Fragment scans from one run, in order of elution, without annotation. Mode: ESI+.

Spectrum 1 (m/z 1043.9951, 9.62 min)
strong (>30%): 917.9935 908.4424 889.9708 715.2104 508.5125 196.0327 194.0370 150.9995 140.9894 129.0508 125.0161 124.9926 122.9981
medium (5-30%): 1006.9340 882.9664 366.2140 342.1768 150.9799

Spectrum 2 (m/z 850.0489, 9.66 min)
strong (>30%): 831.5504 810.0197 807.9947 730.8314 716.5891 666.4567 655.9803 646.1131 568.1528 543.9508 533.7175 371.9837 359.9357 340.9222 146.0275
medium (5-30%): 789.9681 726.5922 234.9207

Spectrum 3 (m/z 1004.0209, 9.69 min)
strong (>30%): 943.9856 922.0378 863.5689 808.5649 779.5755 762.5865 754.6487 668.5858 580.1423 538.7737 517.7049 337.1148 223.0551 109.9735
medium (5-30%): 944.9813 787.0901 397.9096 118.1237

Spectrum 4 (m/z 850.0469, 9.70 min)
strong (>30%): 807.9919 720.1154 675.9725 659.0734 593.6962 436.6537 359.9449
medium (5-30%): 847.5016 810.0378 808.0895 695.9612 653.2359 584.8306 582.6570 543.9418 541.9522 400.0007 395.8913

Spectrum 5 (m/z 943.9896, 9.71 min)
strong (>30%): 906.8716 849.6473 788.8953 746.8726 740.4084 709.5372 688.6249 674.5745 663.5934 662.7272 646.5945 611.6575 576.9783 530.2750 273.9746 216.9416 172.1017 158.9625

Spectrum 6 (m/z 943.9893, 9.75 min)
strong (>30%): 922.0444 829.9965 816.0474 768.5455 745.6111 742.6902 720.6126 689.9678 676.5765 668.6634 631.5255 623.5730 586.3433 582.7102 568.6326 544.7036 432.9561 380.8578

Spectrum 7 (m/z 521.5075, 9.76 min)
strong (>30%): 489.9028 454.6869 453.9360 411.7816 404.7799 386.4012 355.9048 335.1627 327.8175 321.8413 319.0267 160.0031 153.0068 150.9751 95.0141
medium (5-30%): 339.9347 262.9042 150.9115

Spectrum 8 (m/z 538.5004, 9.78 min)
strong (>30%): 471.8948 463.2830 442.9732 442.4871 424.4790 422.8649 404.4915 395.4835 386.4676 365.8141 362.2861 349.7659 344.2527 328.9860 309.9416 299.9185 291.9342 229.9595

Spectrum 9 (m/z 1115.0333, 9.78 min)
strong (>30%): 196.0334 194.0344
medium (5-30%): 934.0918 637.6420 545.6932 386.8511 327.7849 221.9893 197.0338 196.0828 195.0405 192.0155 178.0506 177.0004 164.9782 160.9713 151.0019 145.8325

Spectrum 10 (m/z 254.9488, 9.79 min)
strong (>30%): 234.9452 230.9506 216.9287 213.9296 212.8770 201.9199 195.9129 186.9335 183.9116 176.9263 176.8998 168.0963 166.9062 160.9107 153.0510 152.9427 117.9637 116.0026

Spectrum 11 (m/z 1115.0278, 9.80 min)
strong (>30%): 196.0328 194.0355
medium (5-30%): 1079.6238 912.6038 863.4108 634.8756 589.3589 564.9315 511.7094 504.8698 335.2208 257.2133 222.0011 206.0359 204.0295 197.0259 195.0418 161.9677

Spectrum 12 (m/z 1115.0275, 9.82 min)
strong (>30%): 194.0352
medium (5-30%): 986.9188 980.0717 922.0007 884.0962 863.6510 678.6798 441.3076 339.1718 206.0271 199.1241 198.0667 197.0358 196.0339 195.0359 174.8174 162.0995 152.9920

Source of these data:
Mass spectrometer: maXis
Material: natural product library compound MLS001075552
Method: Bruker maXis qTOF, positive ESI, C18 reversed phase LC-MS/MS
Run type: standard
Data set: NIH Natural Products Library
